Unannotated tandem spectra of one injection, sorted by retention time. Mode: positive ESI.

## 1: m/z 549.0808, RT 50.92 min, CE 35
mz | 301.1140 | 463.0778 | 505.1213
abundance | 100 | 26 | 5

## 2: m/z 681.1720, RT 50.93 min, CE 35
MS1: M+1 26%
mz | 286.0769 | 301.1254 | 463.1214 | 549.1312 | 595.1589
abundance | 9 | 100 | 5 | 52 | 7

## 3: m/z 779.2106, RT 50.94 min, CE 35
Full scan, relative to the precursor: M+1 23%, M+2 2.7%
mz | 271.1407 | 433.1646 | 475.2327 | 519.1564 | 531.2594 | 760.3590
abundance | 79 | 10 | 4 | 100 | 5 | 5

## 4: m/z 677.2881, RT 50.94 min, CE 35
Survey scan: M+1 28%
mz | 522.3865 | 627.2999 | 645.3719 | 659.0914
abundance | 4 | 10 | 19 | 100

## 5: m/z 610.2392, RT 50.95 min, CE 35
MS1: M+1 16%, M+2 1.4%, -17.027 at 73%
mz | 309.0807 | 327.2018 | 345.0961 | 521.0895 | 538.9906 | 557.0161 | 574.6074 | 575.2802 | 591.5894 | 592.3667
abundance | 100 | 6 | 11 | 19 | 43 | 38 | 9 | 10 | 6 | 15

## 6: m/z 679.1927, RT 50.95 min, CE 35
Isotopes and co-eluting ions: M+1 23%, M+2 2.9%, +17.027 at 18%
mz | 271.1569 | 522.2403 | 593.0895 | 635.3414 | 643.4052 | 647.3415 | 660.2796 | 661.3546
abundance | 100 | 23 | 12 | 6 | 7 | 52 | 33 | 21

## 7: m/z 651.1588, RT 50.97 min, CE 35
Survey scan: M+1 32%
mz | 271.1081 | 272.1407 | 433.1493 | 519.1863 | 520.1886 | 565.1287
abundance | 100 | 5 | 5 | 69 | 4 | 6

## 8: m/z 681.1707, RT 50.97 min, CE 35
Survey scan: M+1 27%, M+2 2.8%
mz | 286.1559 | 301.1176 | 463.1708 | 549.1569 | 595.0739
abundance | 11 | 100 | 5 | 54 | 7

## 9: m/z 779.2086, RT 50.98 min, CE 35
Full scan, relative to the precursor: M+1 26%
mz | 271.0867 | 433.1803 | 475.2291 | 519.1459 | 531.2448 | 693.2770 | 760.3466
abundance | 84 | 10 | 5 | 100 | 6 | 5 | 6

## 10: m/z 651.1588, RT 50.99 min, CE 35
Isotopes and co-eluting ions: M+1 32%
mz | 271.0872 | 272.0764 | 273.1534 | 519.2025 | 520.1714 | 521.1965 | 566.1040 | 567.1685 | 635.3449
abundance | 100 | 71 | 50 | 23 | 40 | 80 | 6 | 11 | 4

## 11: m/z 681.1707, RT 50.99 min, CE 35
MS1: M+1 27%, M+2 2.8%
mz | 286.1056 | 301.1310 | 302.2260 | 463.1830 | 505.1284 | 549.1423 | 550.2497 | 595.1331
abundance | 10 | 100 | 12 | 4 | 4 | 57 | 11 | 7

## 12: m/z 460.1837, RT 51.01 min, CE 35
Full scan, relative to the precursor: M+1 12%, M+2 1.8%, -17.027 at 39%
mz | 195.0792 | 219.1241 | 261.1540 | 285.1426 | 303.1961 | 389.1040 | 407.0749 | 425.1195 | 442.2433 | 443.0539
abundance | 80 | 100 | 82 | 12 | 44 | 17 | 94 | 28 | 11 | 29

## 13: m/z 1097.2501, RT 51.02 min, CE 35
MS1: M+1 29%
mz | 599.4714 | 695.9404 | 762.2244 | 848.2023 | 933.6750 | 1052.5620 | 1053.5757 | 1073.1836 | 1078.3562 | 1079.3643
abundance | 33 | 41 | 32 | 35 | 48 | 60 | 100 | 36 | 30 | 30

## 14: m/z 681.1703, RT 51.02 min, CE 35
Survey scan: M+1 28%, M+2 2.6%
mz | 286.1726 | 301.1503 | 302.1472 | 463.1194 | 549.1319 | 550.2205 | 595.0748
abundance | 10 | 100 | 12 | 4 | 56 | 11 | 7

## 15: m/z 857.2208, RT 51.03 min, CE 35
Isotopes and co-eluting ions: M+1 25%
mz | 271.1192 | 321.2022 | 433.1631 | 519.1939 | 609.2971 | 651.1750 | 771.0620
abundance | 59 | 6 | 7 | 100 | 6 | 8 | 5

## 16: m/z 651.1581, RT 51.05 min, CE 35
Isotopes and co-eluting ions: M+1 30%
mz | 271.1448 | 433.1143 | 519.1728 | 565.1357
abundance | 100 | 5 | 71 | 7

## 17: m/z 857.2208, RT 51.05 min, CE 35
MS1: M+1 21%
mz | 271.1638 | 433.1933 | 519.1364 | 651.1653
abundance | 63 | 6 | 100 | 6

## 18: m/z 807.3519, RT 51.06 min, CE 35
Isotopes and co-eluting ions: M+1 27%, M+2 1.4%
mz | 613.2937 | 645.3951 | 684.2499 | 775.2986
abundance | 25 | 13 | 5 | 100

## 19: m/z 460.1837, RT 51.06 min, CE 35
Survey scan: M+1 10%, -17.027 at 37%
mz | 191.1348 | 195.0831 | 219.0940 | 237.0743 | 261.1062 | 303.1259 | 389.1169 | 406.4781 | 407.1220 | 425.1013
abundance | 7 | 91 | 100 | 14 | 76 | 47 | 15 | 8 | 94 | 30

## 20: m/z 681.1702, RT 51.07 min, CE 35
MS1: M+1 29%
mz | 286.1203 | 301.1219 | 302.1648 | 463.0800 | 549.1365 | 550.1506 | 595.1420
abundance | 9 | 100 | 12 | 5 | 53 | 10 | 7

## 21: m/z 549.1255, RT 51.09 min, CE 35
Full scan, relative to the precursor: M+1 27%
mz | 301.1294 | 463.0864
abundance | 100 | 18

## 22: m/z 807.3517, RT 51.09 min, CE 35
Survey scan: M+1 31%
mz | 613.3447 | 645.3249 | 684.3244 | 775.3334
abundance | 26 | 15 | 5 | 100

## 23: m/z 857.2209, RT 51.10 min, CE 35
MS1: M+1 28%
mz | 271.1043 | 321.1661 | 433.2330 | 519.1696 | 609.2513 | 651.2932
abundance | 66 | 5 | 7 | 100 | 5 | 8

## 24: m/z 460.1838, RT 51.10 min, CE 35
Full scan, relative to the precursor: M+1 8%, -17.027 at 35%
mz | 195.1068 | 219.0733 | 237.0339 | 261.1844 | 303.2371 | 389.1845 | 407.1487 | 424.9300 | 442.3635 | 443.1687
abundance | 90 | 100 | 10 | 62 | 34 | 17 | 83 | 34 | 21 | 17

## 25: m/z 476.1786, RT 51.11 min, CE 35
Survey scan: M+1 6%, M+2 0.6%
mz | 170.0170 | 179.0189 | 211.0106 | 319.2005 | 405.1943 | 423.2122 | 441.1802 | 459.2217
abundance | 14 | 8 | 100 | 17 | 8 | 7 | 17 | 13

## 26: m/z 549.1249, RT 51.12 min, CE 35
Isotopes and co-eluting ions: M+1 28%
mz | 301.1122 | 463.0989
abundance | 100 | 15

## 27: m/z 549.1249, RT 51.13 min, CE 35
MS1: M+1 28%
mz | 301.1345 | 302.1308 | 463.0930
abundance | 100 | 9 | 15

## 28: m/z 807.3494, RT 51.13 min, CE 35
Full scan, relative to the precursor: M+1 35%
mz | 613.3033 | 645.3184 | 684.2971 | 775.3156
abundance | 25 | 15 | 5 | 100

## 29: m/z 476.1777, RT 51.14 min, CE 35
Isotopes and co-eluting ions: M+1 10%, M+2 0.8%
mz | 155.0247 | 169.9581 | 179.0915 | 210.9769 | 319.1503 | 405.0378 | 423.0015 | 441.1525 | 458.4458 | 459.2028
abundance | 7 | 21 | 10 | 100 | 24 | 8 | 7 | 20 | 7 | 14

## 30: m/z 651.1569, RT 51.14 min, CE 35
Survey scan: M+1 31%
mz | 271.0696 | 272.0957 | 273.1630 | 435.1897 | 477.1530 | 519.1983 | 520.3257 | 521.1793 | 567.2995
abundance | 100 | 73 | 50 | 6 | 4 | 18 | 36 | 84 | 9

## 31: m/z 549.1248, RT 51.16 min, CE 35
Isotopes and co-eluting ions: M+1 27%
mz | 301.1079 | 463.0986
abundance | 100 | 12

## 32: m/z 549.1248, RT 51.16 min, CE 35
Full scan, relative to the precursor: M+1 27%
mz | 301.1702 | 302.1599 | 463.1257
abundance | 100 | 6 | 13

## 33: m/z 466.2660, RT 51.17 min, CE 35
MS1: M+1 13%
mz | 295.2518 | 422.2517 | 448.2013 | 457.2986
abundance | 5 | 100 | 10 | 4

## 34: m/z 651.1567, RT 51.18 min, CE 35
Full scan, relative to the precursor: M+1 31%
mz | 271.0778 | 272.1409 | 273.1449 | 435.0953 | 477.2387 | 503.2048 | 519.1679 | 520.1635 | 521.1411 | 567.1929
abundance | 100 | 78 | 55 | 4 | 4 | 4 | 22 | 39 | 98 | 8

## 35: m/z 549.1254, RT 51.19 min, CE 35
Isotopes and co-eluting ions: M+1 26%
mz | 301.1401 | 302.1465 | 463.1021
abundance | 100 | 6 | 11

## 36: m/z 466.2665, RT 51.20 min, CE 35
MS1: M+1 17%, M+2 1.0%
mz | 258.8640 | 295.0081 | 297.0284 | 378.1723 | 380.3461 | 404.6975 | 422.2118 | 423.2691 | 448.4513
abundance | 15 | 25 | 6 | 6 | 9 | 7 | 100 | 9 | 10

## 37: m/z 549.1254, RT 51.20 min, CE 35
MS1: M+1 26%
mz | 301.1513 | 302.1253 | 303.1332 | 464.1447 | 506.1225
abundance | 66 | 100 | 15 | 16 | 4

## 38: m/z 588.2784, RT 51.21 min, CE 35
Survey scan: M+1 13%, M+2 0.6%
mz | 261.2500 | 310.0660 | 441.3935 | 530.3999 | 569.5029 | 570.3196
abundance | 26 | 4 | 4 | 19 | 22 | 100

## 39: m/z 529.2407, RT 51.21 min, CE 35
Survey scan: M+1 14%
mz | 259.2819 | 311.1893 | 382.2657 | 406.1130 | 412.6500 | 465.4183 | 467.1793 | 473.5146 | 483.8307 | 511.3508
abundance | 67 | 8 | 11 | 12 | 10 | 7 | 15 | 31 | 13 | 100

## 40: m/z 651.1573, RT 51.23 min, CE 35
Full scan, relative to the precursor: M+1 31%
mz | 271.0971 | 433.1047 | 519.1324 | 565.1346
abundance | 100 | 5 | 64 | 6

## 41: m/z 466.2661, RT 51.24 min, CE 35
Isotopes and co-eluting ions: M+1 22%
mz | 145.1637 | 258.9637 | 277.0756 | 295.1609 | 377.2664 | 420.3715 | 422.3061 | 430.2384 | 448.2286
abundance | 5 | 20 | 4 | 54 | 6 | 9 | 100 | 6 | 28

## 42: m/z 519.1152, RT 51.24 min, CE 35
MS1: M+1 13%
mz | 271.0720 | 433.1759
abundance | 100 | 15

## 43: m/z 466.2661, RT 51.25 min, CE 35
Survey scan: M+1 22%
mz | 223.9779 | 294.9687 | 370.7141 | 423.1282 | 424.0061 | 430.3060 | 431.4343 | 441.1946 | 449.2888 | 453.3005
abundance | 18 | 33 | 28 | 100 | 16 | 48 | 13 | 30 | 97 | 18

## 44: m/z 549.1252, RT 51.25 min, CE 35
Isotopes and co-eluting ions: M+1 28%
mz | 301.1719 | 302.1489 | 303.1407 | 464.1398
abundance | 63 | 100 | 15 | 14

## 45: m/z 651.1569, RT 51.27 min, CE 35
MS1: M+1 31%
mz | 271.0989 | 433.1595 | 519.1724 | 565.1144
abundance | 100 | 6 | 63 | 6

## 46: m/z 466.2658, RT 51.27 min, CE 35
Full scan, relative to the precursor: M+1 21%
mz | 215.0895 | 287.1671 | 305.2081 | 309.2702 | 338.3155 | 363.0006 | 423.2324 | 449.2788 | 451.8598 | 453.6924
abundance | 14 | 20 | 21 | 30 | 23 | 19 | 100 | 84 | 20 | 16

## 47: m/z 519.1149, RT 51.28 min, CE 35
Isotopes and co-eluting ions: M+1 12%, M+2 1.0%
mz | 271.0875 | 433.1847 | 475.2076
abundance | 100 | 15 | 6

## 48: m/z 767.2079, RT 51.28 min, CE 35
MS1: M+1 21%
mz | 301.1034 | 463.1691 | 505.2268 | 519.2665 | 549.1097 | 635.1396 | 681.1623 | 749.2726
abundance | 71 | 6 | 6 | 5 | 100 | 6 | 7 | 4

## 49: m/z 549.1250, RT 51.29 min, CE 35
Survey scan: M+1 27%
mz | 301.1591 | 302.1642 | 303.1956 | 464.1313
abundance | 70 | 100 | 15 | 14

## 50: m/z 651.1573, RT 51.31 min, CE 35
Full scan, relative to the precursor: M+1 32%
mz | 271.1428 | 433.1572 | 519.1735 | 565.1389
abundance | 100 | 5 | 66 | 6

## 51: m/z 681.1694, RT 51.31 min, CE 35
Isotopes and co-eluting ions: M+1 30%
mz | 286.1645 | 301.1183 | 463.1169 | 549.1643 | 595.1947
abundance | 10 | 100 | 6 | 52 | 7

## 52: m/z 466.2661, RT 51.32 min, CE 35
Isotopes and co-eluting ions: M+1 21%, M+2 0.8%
mz | 155.0369 | 259.2933 | 333.3386 | 349.1823 | 381.9803 | 385.2856 | 423.0941 | 439.4598 | 442.8335 | 449.3805
abundance | 13 | 14 | 31 | 14 | 17 | 25 | 100 | 13 | 19 | 71

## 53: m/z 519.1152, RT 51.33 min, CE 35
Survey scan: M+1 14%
mz | 271.0717 | 433.1868 | 475.2100
abundance | 100 | 21 | 5

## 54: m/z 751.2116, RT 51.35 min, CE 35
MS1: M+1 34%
mz | 271.1173 | 433.1580 | 519.1733
abundance | 57 | 7 | 100

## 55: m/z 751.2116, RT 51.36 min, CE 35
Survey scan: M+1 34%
mz | 271.0907 | 433.1235 | 503.1899 | 519.1751 | 520.1409
abundance | 50 | 6 | 4 | 100 | 8

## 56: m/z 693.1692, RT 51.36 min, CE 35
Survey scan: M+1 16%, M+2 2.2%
mz | 271.1303 | 475.1654 | 519.2430 | 607.2384 | 661.2611 | 674.2709 | 675.3893
abundance | 100 | 5 | 37 | 18 | 8 | 6 | 33

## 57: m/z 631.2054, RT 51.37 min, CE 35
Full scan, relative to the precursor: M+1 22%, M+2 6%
mz | 291.0596 | 323.2170 | 365.1313 | 553.4250 | 571.1694 | 586.4136 | 587.4326 | 595.1569 | 598.6415 | 613.3391
abundance | 18 | 100 | 33 | 16 | 50 | 16 | 55 | 16 | 14 | 57

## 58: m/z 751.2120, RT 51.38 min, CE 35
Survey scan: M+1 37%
mz | 271.1426 | 433.1630 | 503.3195 | 519.1404
abundance | 58 | 8 | 4 | 100

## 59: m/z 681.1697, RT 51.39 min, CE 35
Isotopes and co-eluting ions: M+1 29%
mz | 286.0856 | 301.1232 | 463.1599 | 549.2418 | 595.2041
abundance | 10 | 100 | 6 | 54 | 6

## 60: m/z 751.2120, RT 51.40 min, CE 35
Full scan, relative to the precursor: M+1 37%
mz | 271.1574 | 433.1749 | 503.3008 | 519.1727
abundance | 50 | 6 | 4 | 100

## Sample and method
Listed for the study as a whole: Petroselinum crispum, blank sample
Acquired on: LTQ-FT (Thermo Fisher Scientific)
This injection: organism: Petroselinum crispum; treatment: cultivation shelf grown, 34S labeled; cultivar: Paramount; tissue: shoot
Project: LC-MS analysis of parsley
